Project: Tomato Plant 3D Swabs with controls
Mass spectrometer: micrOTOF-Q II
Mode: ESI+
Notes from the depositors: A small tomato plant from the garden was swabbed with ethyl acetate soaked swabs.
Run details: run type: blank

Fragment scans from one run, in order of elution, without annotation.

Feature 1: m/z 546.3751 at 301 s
546.372: 100 | 544.367: 42 | 543.417: 19 | 183.064: 19 | 434.250: 18 | 489.325: 11 | 490.314: 8 | 437.209: 7 | 225.090: 7 | 432.247: 7 | 378.174: 5 | 377.192: 5 | 138.064: 4 | 165.063: 4

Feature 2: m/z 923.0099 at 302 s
789.990: 100 | 923.011: 79 | 677.977: 55 | 565.961: 34 | 321.926: 34 | 453.945: 19 | 545.951: 19 | 790.989: 16 | 678.981: 12 | 341.942: 11 | 543.953: 11 | 454.927: 10 | 411.943: 9 | 320.913: 9 | 566.950: 9 | 431.953: 9 | 250.910: 9 | 657.965: 8

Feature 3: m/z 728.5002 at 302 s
728.500: 100 | 685.438: 19 | 670.432: 15 | 671.449: 8 | 346.158: 8 | 614.362: 6 | 558.288: 6 | 726.601: 4 | 188.102: 4 | 725.471: 4 | 686.425: 3 | 687.429: 3 | 618.302: 3 | 672.437: 3

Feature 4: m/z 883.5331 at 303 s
775.535: 100 | 663.410: 85 | 551.289: 41 | 776.523: 32 | 664.404: 26 | 533.269: 23 | 883.544: 22 | 421.156: 19 | 441.235: 18 | 589.342: 16 | 439.163: 15 | 636.713: 15 | 477.203: 13 | 263.108: 12 | 505.276: 10 | 612.734: 10

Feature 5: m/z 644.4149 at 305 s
644.417: 100 | 584.392: 38 | 586.414: 33 | 534.307: 27 | 320.153: 25 | 280.160: 23 | 472.264: 18 | 585.393: 18 | 532.287: 15 | 528.329: 14 | 587.416: 11 | 274.140: 11 | 474.278: 11 | 362.153: 10 | 475.292: 9 | 302.142: 9 | 391.209: 8 | 228.143: 7

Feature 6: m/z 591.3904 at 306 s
591.389: 100 | 479.258: 21 | 478.276: 7 | 367.138: 6 | 461.252: 5 | 480.267: 5 | 551.323: 3 | 481.265: 3 | 588.545: 2 | 526.681: 2 | 349.119: 2 | 368.140: 2 | 422.213: 2 | 405.180: 1 | 366.142: 1 | 589.391: 1 | 588.414: 1 | 419.241: 1

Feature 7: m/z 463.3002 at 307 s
463.304: 100 | 351.180: 23 | 139.040: 6 | 352.182: 5 | 407.256: 4

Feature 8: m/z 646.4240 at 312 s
646.429: 100 | 586.412: 44 | 474.284: 33 | 280.158: 26 | 534.295: 24 | 262.143: 18 | 644.413: 16 | 589.375: 14 | 414.260: 14 | 587.412: 14 | 526.388: 13 | 477.317: 12 | 475.284: 11 | 584.402: 10 | 216.143: 9 | 478.309: 8 | 362.161: 8 | 260.142: 7

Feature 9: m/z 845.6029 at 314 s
845.614: 100 | 786.592: 35 | 673.469: 29 | 785.586: 27 | 733.492: 21 | 561.337: 21 | 279.082: 17 | 674.458: 14 | 509.228: 14 | 734.490: 14 | 297.099: 12 | 842.643: 12 | 449.223: 11 | 731.558: 10 | 562.355: 8 | 178.098: 8 | 233.079: 8 | 621.364: 8

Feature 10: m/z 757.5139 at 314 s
757.518: 100 | 755.525: 8 | 697.495: 6 | 754.531: 6 | 509.977: 5 | 750.668: 4 | 553.373: 4 | 698.487: 4 | 699.483: 3 | 391.284: 3 | 519.336: 3

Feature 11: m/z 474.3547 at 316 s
474.354: 100 | 365.191: 21 | 362.227: 16 | 472.336: 15 | 360.213: 9 | 413.266: 6 | 417.295: 6 | 363.231: 6 | 171.066: 5 | 361.200: 4 | 418.321: 4 | 366.196: 3 | 153.055: 3 | 253.072: 3 | 250.105: 3 | 306.124: 2 | 301.137: 2 | 279.696: 2

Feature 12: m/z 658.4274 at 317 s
658.428: 100 | 486.278: 32 | 598.406: 30 | 292.155: 22 | 546.304: 16 | 599.409: 14 | 426.261: 14 | 274.145: 13 | 246.151: 12 | 374.157: 10 | 487.289: 10 | 538.385: 10 | 310.161: 6 | 228.143: 6 | 293.158: 4 | 247.141: 4 | 256.131: 4 | 314.135: 4
